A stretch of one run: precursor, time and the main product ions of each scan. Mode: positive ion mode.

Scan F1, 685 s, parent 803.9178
431.305 4
439.297 5
489.837 4
682.461 5
737.527 5
754.885 5
755.215 11
755.550 16
755.889 10
803.916 100

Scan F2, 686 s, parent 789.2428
438.811 7
475.835 6
496.357 5
504.348 5
725.542 6
740.209 18
740.544 24
740.884 26
741.207 9
789.244 100

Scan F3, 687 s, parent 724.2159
409.286 100
438.310 69
447.319 78
467.828 51
496.356 56
525.377 62
525.886 45
583.422 51
721.199 51
721.530 59

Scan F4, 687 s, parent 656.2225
352.238 8
395.267 9
396.757 10
403.265 12
475.329 13
519.369 11
540.398 12
563.403 9
569.379 10
656.220 100

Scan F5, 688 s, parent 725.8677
389.271 3
409.287 3
438.312 2
438.814 2
467.333 2
467.838 2
496.354 2
505.360 2
525.381 2
725.868 100

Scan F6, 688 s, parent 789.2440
117.101 4
186.136 5
380.270 3
504.351 3
740.211 16
740.542 14
740.876 9
741.215 8
741.541 5
789.244 100

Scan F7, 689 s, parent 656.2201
108.094 9
363.209 10
364.248 10
366.258 9
468.324 10
534.375 10
598.921 11
652.440 11
653.500 10
656.219 100

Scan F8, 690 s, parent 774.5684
99.092 7
467.343 5
725.534 20
725.868 33
726.201 33
726.534 18
726.883 11
727.209 7
755.554 6
774.572 100

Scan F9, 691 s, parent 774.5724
438.319 4
438.815 4
725.476 4
725.536 19
725.872 32
726.205 29
726.541 20
726.871 9
755.218 5
774.573 100

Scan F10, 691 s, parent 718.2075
380.266 88
389.273 62
409.287 82
429.306 59
438.314 100
438.811 58
467.339 72
496.359 70
496.858 68
525.378 99

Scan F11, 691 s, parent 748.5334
715.015 8
725.536 70
725.872 94
726.204 100
726.537 34
726.873 18
727.197 18
744.884 10
745.873 7
746.572 8

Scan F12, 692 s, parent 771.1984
172.118 12
215.157 8
447.320 8
540.898 8
725.533 69
725.872 100
726.207 68
726.543 32
727.216 11
737.549 8

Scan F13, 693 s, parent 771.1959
395.272 5
409.291 8
453.304 7
482.342 7
725.536 51
725.870 100
726.205 58
726.542 32
726.870 20
727.217 5

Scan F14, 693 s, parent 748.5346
429.325 4
725.538 51
725.718 4
725.790 5
725.869 100
726.203 62
726.535 27
726.877 10
727.214 5
745.209 5

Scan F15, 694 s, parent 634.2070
226.964 25
257.087 17
316.068 18
351.731 17
371.255 28
380.767 17
396.331 17
432.288 16
620.443 17
634.206 100

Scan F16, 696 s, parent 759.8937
117.096 5
409.289 7
489.879 5
547.396 6
554.395 5
577.750 5
726.198 5
740.212 11
740.545 7
759.892 100

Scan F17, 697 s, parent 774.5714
438.317 3
460.829 2
467.834 4
540.396 3
725.532 8
725.873 16
726.202 13
726.540 8
726.870 5
774.571 100

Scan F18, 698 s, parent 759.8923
380.268 4
409.293 7
447.318 5
467.829 4
489.338 6
496.355 6
740.235 4
740.545 5
756.209 6
759.894 100

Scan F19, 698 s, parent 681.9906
268.189 21
300.209 20
504.850 21
606.446 22
642.472 26
672.226 23
677.851 21
678.016 25
678.988 25
681.991 100

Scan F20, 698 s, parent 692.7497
255.072 11
338.229 11
445.667 12
461.820 14
518.961 13
554.402 17
584.426 15
636.450 12
670.978 12
692.748 100

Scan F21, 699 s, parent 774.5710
186.134 2
438.315 4
452.305 2
496.364 2
725.537 7
725.874 19
726.204 15
726.530 6
726.875 4
774.571 100

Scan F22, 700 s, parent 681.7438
344.806 8
346.222 7
360.231 12
455.312 7
461.312 8
468.320 8
473.925 8
629.961 7
651.889 7
681.741 100

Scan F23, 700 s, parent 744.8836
331.233 10
351.247 8
380.265 10
438.307 8
679.501 7
725.529 30
725.871 37
726.205 30
741.216 8
744.882 100

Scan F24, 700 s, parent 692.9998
144.086 14
349.198 14
438.306 15
445.297 15
498.831 18
577.402 15
676.889 17
688.999 15
691.154 15
692.997 100

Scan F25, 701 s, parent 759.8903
117.097 2
467.331 2
489.344 2
489.858 3
496.360 3
547.887 3
665.474 3
679.491 3
740.536 2
759.893 100

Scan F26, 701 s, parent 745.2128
389.267 7
447.317 5
467.330 5
496.357 9
554.393 4
725.533 15
725.865 14
726.208 13
726.532 6
745.216 100

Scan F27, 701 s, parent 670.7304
294.948 14
301.221 14
474.321 18
504.342 16
628.458 12
667.536 13
667.716 13
667.807 26
668.441 15
670.731 100

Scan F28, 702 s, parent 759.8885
373.255 2
402.275 3
409.284 2
438.802 2
460.326 2
460.827 2
467.329 2
496.348 2
549.378 2
759.888 100

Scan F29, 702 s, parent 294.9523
115.969 100
117.965 58
119.960 18
127.978 13
135.974 18
143.019 19
158.972 24
211.957 17
218.100 13
247.981 20

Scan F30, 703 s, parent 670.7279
424.287 24
460.000 13
505.354 15
606.933 13
627.448 15
648.578 12
667.435 13
667.975 13
668.425 20
670.726 100

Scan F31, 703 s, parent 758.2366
117.096 77
157.108 98
380.261 81
402.778 84
431.299 84
467.328 85
467.827 88
489.342 81
607.428 100
723.536 79

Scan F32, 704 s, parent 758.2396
186.132 63
402.278 71
438.312 64
439.316 63
467.332 100
489.348 91
518.369 77
547.891 72
576.406 77
576.912 64

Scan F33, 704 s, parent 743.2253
313.214 69
351.242 68
409.290 76
438.310 72
447.317 83
467.332 97
554.400 72
740.026 85
740.284 78
740.536 100

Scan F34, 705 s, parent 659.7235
285.992 20
405.276 21
438.300 26
445.315 19
526.864 23
533.374 24
628.458 23
638.389 21
656.201 21
659.722 100

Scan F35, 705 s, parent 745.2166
117.096 3
186.133 2
233.187 2
389.273 4
409.290 3
438.308 3
467.332 3
496.355 3
725.868 3
745.217 100

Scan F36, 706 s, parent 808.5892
389.277 6
490.433 6
744.881 6
745.541 6
759.558 17
759.897 20
760.221 19
760.569 10
760.890 9
808.594 100

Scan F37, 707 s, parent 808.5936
497.853 5
591.928 5
744.866 6
745.207 10
745.887 5
759.556 11
759.890 23
760.225 18
760.556 14
808.592 100

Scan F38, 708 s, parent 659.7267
115.077 13
336.111 10
355.000 9
366.255 9
373.254 9
424.291 12
483.320 9
519.376 10
656.039 12
659.727 100

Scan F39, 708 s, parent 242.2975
100.115 19
101.118 10
116.980 10
130.163 11
142.167 100
143.987 10
184.213 14
186.231 42
187.233 15
242.296 36

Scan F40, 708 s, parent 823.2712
380.304 16
447.320 16
555.396 15
637.476 14
744.888 30
745.213 23
745.554 18
746.218 26
759.544 26
823.271 100

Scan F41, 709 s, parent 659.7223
387.272 14
402.288 12
431.291 12
454.297 15
497.343 14
526.367 17
563.409 13
571.749 12
656.204 13
659.727 100

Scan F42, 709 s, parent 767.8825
725.878 13
744.885 95
745.214 100
745.302 14
745.548 92
745.888 35
746.225 12
746.556 16
764.215 20
765.542 12

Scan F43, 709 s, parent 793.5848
395.271 13
496.356 12
503.351 9
744.886 54
745.215 57
745.551 40
745.881 54
746.216 11
769.588 8
793.585 100

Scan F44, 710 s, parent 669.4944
221.021 38
418.787 32
441.967 31
554.399 41
591.366 31
620.941 35
639.415 32
665.968 43
666.480 33
667.438 100

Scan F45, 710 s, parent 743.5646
186.133 55
380.265 100
389.273 62
438.814 53
447.316 60
467.332 99
496.359 60
496.860 81
525.376 66
737.540 54

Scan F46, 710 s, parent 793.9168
453.313 5
627.975 5
744.882 21
745.224 39
745.552 32
745.884 26
746.224 16
746.557 8
774.229 6
793.917 100

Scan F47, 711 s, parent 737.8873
342.241 59
380.267 64
389.268 71
409.286 83
438.307 86
467.332 100
467.834 94
496.358 71
525.377 68
554.401 64

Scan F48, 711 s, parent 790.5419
424.795 10
679.482 10
744.877 78
745.064 8
745.215 100
745.552 67
745.890 32
746.222 15
746.557 14
788.087 9

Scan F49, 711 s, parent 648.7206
107.974 20
230.996 25
374.258 28
420.277 27
448.271 26
453.826 29
518.367 21
642.380 20
645.705 21
648.721 100

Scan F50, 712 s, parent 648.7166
96.097 11
99.090 12
117.095 12
118.976 10
137.110 10
165.110 11
589.206 11
620.945 11
642.974 12
648.715 100

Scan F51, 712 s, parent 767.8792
744.878 67
745.217 100
745.547 72
745.886 32
746.225 10
764.231 12
764.569 13
765.244 13
765.547 22
765.806 11

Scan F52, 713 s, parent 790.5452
247.122 7
409.289 9
453.310 9
744.885 100
745.217 84
745.461 11
745.552 78
745.885 37
746.218 20
788.897 7

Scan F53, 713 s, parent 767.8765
717.430 7
744.881 56
745.211 100
745.549 46
745.888 37
746.220 16
764.215 15
764.555 15
764.885 11
765.226 8

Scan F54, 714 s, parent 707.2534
221.017 25
417.273 24
432.291 27
439.305 24
650.452 26
656.498 25
670.734 34
671.221 25
679.485 24
707.252 100

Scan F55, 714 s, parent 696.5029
221.017 15
284.196 13
403.268 12
460.324 12
680.278 13
681.742 17
681.985 22
693.477 17
693.517 21
696.504 100

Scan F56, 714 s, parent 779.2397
373.248 11
380.272 11
518.366 14
524.380 11
525.381 14
759.564 16
759.884 20
760.234 17
767.238 13
779.238 100

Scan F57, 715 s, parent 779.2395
373.257 9
380.776 11
409.286 10
438.305 18
479.992 10
707.994 9
759.560 11
760.227 12
771.330 10
779.238 100

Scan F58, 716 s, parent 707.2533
115.082 12
163.004 12
354.240 11
470.657 11
479.322 11
566.067 13
670.720 19
678.510 11
705.531 12
707.256 100

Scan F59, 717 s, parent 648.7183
374.253 12
380.280 11
409.300 11
432.295 13
433.293 11
443.170 10
525.373 11
612.945 12
641.472 12
648.715 100

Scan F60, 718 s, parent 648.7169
315.203 8
319.192 8
373.258 9
461.307 9
525.376 6
525.871 7
547.381 10
554.398 7
602.512 6
648.718 100

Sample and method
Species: Mus musculus
Instrument: maXis
Method: C18 reverse phase, positive ESI LC-MS/MS
Treatment: 6SL in drinking water
Material: feces
Time: day after treatment: d17
Treatment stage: Post-treatment
Tags: Metabolomics
